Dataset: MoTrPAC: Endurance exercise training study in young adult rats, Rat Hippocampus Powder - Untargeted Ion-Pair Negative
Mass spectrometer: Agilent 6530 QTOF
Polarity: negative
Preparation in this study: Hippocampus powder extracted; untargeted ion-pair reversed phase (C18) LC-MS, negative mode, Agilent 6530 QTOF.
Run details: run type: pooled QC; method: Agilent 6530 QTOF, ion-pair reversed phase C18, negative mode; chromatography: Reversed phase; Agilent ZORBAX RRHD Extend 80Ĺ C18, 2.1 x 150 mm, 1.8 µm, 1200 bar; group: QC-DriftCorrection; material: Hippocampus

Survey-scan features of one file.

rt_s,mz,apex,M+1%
803,597.030,2.0e3,-
803,841.038,2.0e3,-
803,807.039,2.0e3,-
803,569.022,1.9e3,-
803,591.028,1.8e3,-
803,869.044,1.7e3,-
803,670.031,1.3e3,-
803,818.045,1.3e3,-
803,832.060,1.3e3,-
803,907.042,1.3e3,-
803,523.011,1.2e3,-
803,648.032,1.1e3,-
804,685.039,2.6e3,-
804,705.038,2.4e3,-
804,627.036,2.3e3,-
804,599.016,1.9e3,-
804,867.057,1.6e3,-
804,537.014,1.3e3,-
804,893.065,1.3e3,-
804,666.040,1.3e3,-
804,812.050,1.2e3,-
804,925.028,1.2e3,-
805,607.027,2.0e3,-
805,829.059,1.6e3,-
805,933.054,1.3e3,-
805,764.060,1.1e3,-
806,514.284,3.3e3,-
806,583.024,1.8e3,-
806,596.011,1.4e3,-
806,664.035,1.4e3,-
806,531.013,1.3e3,-
806,521.013,1.2e3,-
806,830.047,1.2e3,-
806,634.040,1.1e3,-
806,424.281,1.1e3,-
806,606.018,1.1e3,-
807,675.033,2.8e3,-
807,458.239,2.7e3,-
807,717.040,2.6e3,-
807,661.033,2.3e3,63
